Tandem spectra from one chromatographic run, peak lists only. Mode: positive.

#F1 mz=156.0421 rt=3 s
72.9377 (51), 73.9384 (4), 74.0970 (14), 90.9482 (21), 91.9485 (3), 108.9589 (3), 113.9639 (76), 114.9650 (8), 115.9645 (15), 130.0631 (8), 131.9744 (42), 132.9756 (3), 133.9746 (7), 156.0421 (100)

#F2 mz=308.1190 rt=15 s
134.0189 (20), 140.0682 (100), 191.0403 (22), 191.0767 (29), 192.0797 (4)

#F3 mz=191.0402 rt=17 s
62.9825 (6), 134.0192 (1), 173.0297 (21), 174.0138 (2), 174.9976 (1), 191.0403 (100)

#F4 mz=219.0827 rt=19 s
62.9825 (14), 85.0291 (4), 86.9935 (8), 87.9775 (12), 159.0506 (95), 162.0502 (11), 177.0611 (94), 202.0561 (5), 203.0402 (10), 219.0832 (100)

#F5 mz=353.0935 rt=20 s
62.9825 (18), 120.0033 (9), 135.0030 (16), 164.0299 (13), 177.0249 (19), 189.0985 (8), 191.0402 (37), 191.0766 (86), 233.0509 (88), 233.0871 (100), 234.0909 (6), 234.9819 (18), 349.1044 (7), 353.0931 (12)

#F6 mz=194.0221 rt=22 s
58.0660 (20), 107.0492 (5), 135.0031 (25), 135.0441 (76), 165.0076 (5), 188.9249 (4), 194.0225 (100)

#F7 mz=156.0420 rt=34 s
56.9657 (7), 72.9379 (55), 74.0972 (17), 90.9482 (20), 108.9589 (7), 110.0716 (52), 113.9640 (88), 114.9659 (7), 115.9641 (21), 130.0632 (10), 131.9743 (54), 132.9768 (7), 133.9744 (6), 156.0422 (100)

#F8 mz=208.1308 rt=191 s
50.9393 (4), 78.9401 (5), 84.9604 (11), 91.9084 (6), 149.0599 (14), 203.9380 (10), 208.1309 (100)

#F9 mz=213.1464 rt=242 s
57.9948 (7), 72.9473 (6), 73.9708 (7), 78.0332 (6), 84.9603 (10), 88.0764 (8), 125.8733 (8), 135.1173 (8), 149.9402 (14), 213.1455 (100)

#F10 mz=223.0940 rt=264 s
56.9654 (10), 73.9662 (6), 81.9640 (6), 142.0710 (8), 176.9802 (17), 182.9972 (9), 199.9967 (19), 201.0069 (100), 213.7897 (7), 219.0171 (60), 223.0937 (48)

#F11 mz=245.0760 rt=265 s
62.9826 (10), 164.7944 (6), 175.0392 (33), 181.8526 (8), 200.1158 (18), 226.2166 (27), 227.2181 (8), 245.0766 (100)

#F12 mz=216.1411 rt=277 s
56.9656 (9), 63.9882 (7), 70.0658 (10), 100.1040 (7), 157.0259 (100), 216.1408 (47)

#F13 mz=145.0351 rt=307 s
84.9603 (11), 97.0081 (9), 121.9663 (21), 122.0194 (100), 145.0352 (4)

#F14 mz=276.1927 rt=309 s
81.0704 (2), 93.0702 (2), 95.0856 (4), 107.0854 (2), 121.1013 (3), 133.1009 (4), 135.1166 (5), 147.1154 (2), 161.1323 (3), 239.1781 (3), 243.1378 (3), 244.1401 (3), 271.1221 (3), 276.1931 (100)

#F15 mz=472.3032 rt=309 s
52.9079 (5), 67.9161 (5), 80.9484 (25), 307.1211 (8), 397.2711 (8), 431.2474 (32), 449.2569 (55), 450.2577 (10), 472.3036 (100)

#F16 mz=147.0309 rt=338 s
64.9281 (6), 97.0078 (7), 122.0195 (6), 123.9645 (39), 124.0151 (100), 130.0287 (7), 142.0257 (15), 147.0304 (8)

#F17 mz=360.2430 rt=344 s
108.0163 (14), 136.1206 (22), 177.0396 (18), 191.1057 (20), 360.2463 (100)

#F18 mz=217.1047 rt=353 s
51.9085 (5), 80.9487 (14), 157.0260 (16), 186.0290 (10), 217.1042 (100)

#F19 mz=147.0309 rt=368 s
64.9280 (9), 97.0081 (5), 105.9544 (5), 119.0859 (7), 122.0194 (7), 123.9646 (58), 124.0152 (100), 130.0290 (8), 142.0255 (17), 147.0309 (7)

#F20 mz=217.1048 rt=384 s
52.9013 (4), 80.9485 (14), 90.9773 (6), 157.0267 (9), 217.1048 (100)

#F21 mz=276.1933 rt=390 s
79.0550 (7), 81.0705 (7), 93.0705 (9), 95.0861 (9), 105.0703 (8), 107.0859 (6), 119.0859 (14), 121.1015 (10), 133.1016 (10), 135.1170 (14), 159.1175 (14), 241.1941 (6), 259.2056 (10), 276.1934 (100)

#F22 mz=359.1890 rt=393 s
56.9657 (5), 146.9954 (4), 149.0257 (4), 192.8984 (5), 235.0643 (5), 320.2562 (100), 321.2592 (40), 322.2637 (6), 341.1787 (73), 342.1815 (5), 359.1890 (41)

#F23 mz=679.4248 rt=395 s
341.1789 (91), 342.1799 (9), 359.1894 (100), 360.1932 (10), 377.1999 (18), 382.2052 (5)

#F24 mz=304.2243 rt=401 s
67.9836 (5), 90.9773 (9), 91.0542 (6), 128.1483 (6), 184.2331 (6), 194.0661 (5), 210.0858 (5), 238.2891 (6), 304.2249 (100)

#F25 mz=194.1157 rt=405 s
58.0660 (11), 107.0494 (3), 111.9685 (4), 129.9791 (2), 135.0441 (46), 136.0472 (2), 148.9771 (2), 167.0700 (2), 194.1170 (100)

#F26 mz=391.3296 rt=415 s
127.0142 (7), 149.0236 (13), 154.1935 (6), 172.1683 (6), 172.9058 (7), 183.0602 (8), 391.3293 (100)

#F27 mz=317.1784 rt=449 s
53.9276 (3), 56.9655 (5), 137.0284 (3), 230.0654 (3), 317.1786 (100)

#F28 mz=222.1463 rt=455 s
57.9426 (4), 161.1322 (5), 191.0561 (5), 207.2391 (5), 222.1463 (100)

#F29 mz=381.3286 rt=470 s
129.0479 (19), 145.0427 (23), 194.0945 (5), 240.1550 (6), 280.0708 (5), 363.3200 (10), 367.7142 (6), 381.3283 (100)

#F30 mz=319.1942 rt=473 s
56.9656 (16), 85.0644 (6), 106.9019 (5), 319.1952 (100)

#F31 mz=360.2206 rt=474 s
319.1945 (68), 320.1979 (8), 337.2048 (100), 338.2088 (14), 360.2199 (7)

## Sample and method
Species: Rattus norvegicus
Acquired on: Q Exactive
Sample: strain: Sprague Dawley; material: blood plasma; treatment: prebiotic diet (GOS and polydextrose); latitude and longitude as deposited: 42.06 N, 87.67 W; extract: methanol-water methanol-water (4:1); sleep: sleep deprivation; time: time point 4; method: C18 reverse phase, positive mode, Q Exactive
Data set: ONR Primary - Stool and Plasma
